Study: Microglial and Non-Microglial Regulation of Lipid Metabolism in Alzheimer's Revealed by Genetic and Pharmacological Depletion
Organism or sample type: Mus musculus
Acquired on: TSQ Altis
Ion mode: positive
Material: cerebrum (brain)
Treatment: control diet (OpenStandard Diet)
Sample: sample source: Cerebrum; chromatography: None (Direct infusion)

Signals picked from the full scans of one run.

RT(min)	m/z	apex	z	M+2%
0.05	500.4	5.3e5	-	-
0.08	929.9	4.1e5	-	-
0.08	971.2	3.2e5	-	-
0.08	889.9	3.0e5	-	-
0.08	957.4	2.8e5	-	-
0.12	966.7	4.8e5	-	-
0.12	997.1	2.9e5	-	-
0.12	921.2	2.8e5	-	-
0.15	914.9	4.3e5	-	-
0.15	877.6	3.8e5	-	-
0.15	935.9	3.4e5	-	-
0.15	944.7	2.9e5	-	-
0.17	806.1	3.1e5	-	-
0.18	923.3	2.9e5	-	-
0.20	972.9	4.6e5	-	-
0.20	922.2	2.9e5	-	-
0.22	942.2	3.1e5	-	-
0.22	912.1	3.1e5	-	-
0.22	934.0	2.8e5	-	-
0.22	883.2	2.8e5	-	-
0.23	628.7	4.8e5	-	-
0.23	924.0	4.3e5	-	-
0.23	623.1	3.4e5	-	-
0.23	954.7	2.7e5	-	-
0.25	863.0	3.0e5	-	-
0.25	851.8	2.7e5	-	-
0.25	935.5	2.7e5	-	-
0.27	950.7	5.2e5	1	-
0.27	719.2	4.3e5	-	-
0.27	898.4	3.3e5	-	-
0.27	972.6	2.9e5	-	-
0.28	989.9	2.9e5	-	-
0.28	954.0	2.8e5	-	-
0.30	985.8	5.0e5	-	-
0.30	918.8	5.0e5	-	-
0.30	960.9	2.7e5	-	-
0.32	878.3	2.7e5	-	-
0.33	880.7	3.3e5	-	-
0.33	945.6	2.8e5	-	-
0.35	522.5	2.8e6	-	-
0.35	838.3	3.6e5	-	-
0.35	971.1	3.0e5	-	-
0.35	985.4	2.7e5	-	-
0.35	993.3	2.7e5	-	-
0.38	928.8	5.8e5	-	-
0.40	584.5	1.6e6	-	-
0.40	968.5	4.3e5	-	-
0.42	941.3	2.9e5	-	-
0.43	939.8	7.1e5	-	-
0.43	864.8	3.0e5	-	-
0.43	987.2	2.7e5	-	-
0.45	998.7	4.4e5	-	-
0.45	904.0	3.0e5	-	-
0.47	608.4	4.7e5	-	-
0.47	984.9	3.3e5	-	-
0.48	983.4	3.1e5	-	-
0.48	958.0	3.0e5	-	-
0.48	954.9	2.7e5	-	-
0.50	866.2	5.7e5	1	-
0.50	964.7	4.2e5	1	-
0.50	965.2	2.9e5	-	-
0.52	990.4	3.2e5	-	-
0.53	996.7	3.0e5	-	-
0.53	823.2	2.8e5	-	-
0.57	677.2	3.4e5	-	-
0.57	732.2	3.1e5	-	-
0.58	975.8	4.3e5	-	-
0.58	957.0	2.7e5	-	-
0.60	650.5	2.4e6	-	-
0.60	652.6	2.2e6	-	-
0.60	748.8	3.7e5	-	-
0.62	993.8	5.3e5	1	-
0.63	624.5	2.3e6	-	-
0.63	928.7	5.5e5	-	-
0.65	550.6	3.0e6	-	-
0.65	990.8	5.0e5	-	-
0.65	747.9	4.0e5	-	-
0.65	989.9	3.7e5	-	-
0.65	857.3	2.8e5	-	-
0.67	885.5	3.7e5	-	-
0.68	883.8	5.7e5	-	-
0.68	664.9	2.7e5	-	-
0.68	974.2	2.7e5	-	-
0.70	591.5	8.2e5	-	-
0.70	829.2	3.4e5	-	-
0.72	875.7	5.2e5	-	-
0.72	710.4	4.0e5	-	-
0.73	971.2	3.1e5	-	-
0.75	582.5	2.7e6	-	-
0.75	583.4	2.5e6	-	-
0.75	551.6	1.5e6	-	-
0.75	932.6	3.1e5	-	-
0.77	930.1	3.3e5	-	-
0.77	986.3	3.1e5	-	-
0.77	953.7	3.0e5	-	-
0.78	643.9	2.9e5	-	-
0.78	998.9	2.8e5	-	-
0.80	719.2	6.1e5	-	-
0.80	977.6	4.8e5	-	-
0.82	611.5	3.0e6	-	-
0.82	995.8	5.6e5	-	-
0.82	914.5	2.7e5	-	-
0.83	723.9	5.1e5	-	-
0.83	997.8	2.8e5	-	-
0.85	874.0	2.9e5	-	-
0.85	722.0	2.7e5	-	-
0.87	660.6	1.1e6	-	-
0.87	895.7	4.3e5	-	-
0.87	674.7	4.1e5	-	-
0.87	945.9	3.9e5	-	-
0.87	912.0	3.2e5	-	-
0.89	638.6	1.4e7	1	-
0.89	666.6	7.3e6	1	17
0.89	610.5	6.1e6	-	-
0.89	636.5	7.3e5	-	-
0.89	912.7	6.8e5	-	-
0.89	915.0	5.5e5	-	-
0.89	968.2	3.2e5	-	-
0.89	876.7	3.2e5	1	-
0.89	997.1	2.8e5	-	-
0.90	870.7	6.1e5	-	-
0.90	979.9	5.2e5	-	-
0.94	927.8	3.3e5	-	-
0.94	888.3	2.8e5	-	-
0.95	880.8	2.7e5	-	-
0.95	951.7	2.7e5	-	-
0.97	625.4	2.1e6	-	-
0.97	923.8	3.5e5	-	-
0.99	640.6	1.5e6	-	-
0.99	541.3	5.0e5	-	-
0.99	966.4	2.7e5	-	-
1.00	963.9	6.8e5	-	-
5.02	949.8	3.7e5	-	-
5.02	937.4	3.3e5	-	-
5.02	954.4	3.3e5	-	-
5.02	982.0	3.1e5	-	-
5.04	673.0	1.0e6	-	-
5.04	654.5	8.1e5	-	-
5.04	709.5	7.8e5	-	-
5.04	720.3	5.9e5	-	-
5.04	847.2	4.6e5	-	-
5.04	827.3	4.5e5	-	-
5.04	961.6	4.4e5	-	-
5.04	938.5	4.2e5	-	-
5.04	982.7	3.9e5	-	-
5.04	903.9	3.9e5	-	-
5.04	958.5	3.1e5	-	-
5.05	637.4	2.4e6	-	-
5.05	655.4	1.2e6	-	-
5.05	619.0	7.3e5	-	-
5.05	663.6	6.8e5	-	-
5.05	720.5	5.9e5	-	-
5.05	721.2	5.8e5	-	-
5.05	777.9	5.2e5	-	-
5.05	844.2	4.4e5	-	-
5.05	887.2	4.4e5	-	-
5.05	844.9	4.3e5	-	-
5.05	932.9	3.8e5	-	-
5.05	825.0	3.7e5	-	-
5.05	894.6	3.7e5	-	-
5.05	890.2	3.4e5	-	-
5.05	926.4	3.4e5	-	-
5.05	990.4	3.4e5	-	-
5.05	992.2	3.3e5	-	-
5.05	977.2	2.9e5	-	-
5.06	629.8	8.5e5	-	-
5.06	713.2	8.3e5	-	-
5.06	624.3	6.6e5	-	-
5.06	895.5	5.2e5	-	-
5.06	860.2	4.9e5	-	-
5.06	823.1	4.9e5	-	-
5.06	877.2	4.0e5	-	-
5.06	909.0	3.6e5	-	-
5.06	953.4	3.6e5	-	-
5.06	921.4	3.4e5	-	-
5.06	998.8	3.2e5	-	-
5.06	963.1	3.0e5	-	-
5.06	975.1	2.8e5	-	-
5.08	848.3	7.9e5	-	-
5.08	624.8	7.4e5	-	-
5.08	706.4	7.1e5	-	-
5.08	748.1	6.3e5	-	-
5.08	678.1	5.8e5	-	-
5.08	674.0	5.6e5	-	-
5.08	879.1	4.2e5	-	-
5.08	850.3	4.0e5	-	-
5.08	825.9	3.5e5	-	-
5.08	916.1	3.3e5	1	-
5.08	875.9	2.7e5	-	-
5.09	629.1	9.4e5	-	-
5.09	914.0	4.6e5	-	-
5.09	930.2	3.9e5	1	-
5.09	973.2	2.7e5	-	-
5.10	631.2	1.2e6	-	-
5.10	710.9	7.1e5	-	-
5.10	714.2	6.9e5	-	-
5.10	644.4	6.8e5	-	-
5.10	728.8	5.5e5	-	-
5.10	826.4	5.2e5	-	-
5.10	830.9	4.4e5	-	-
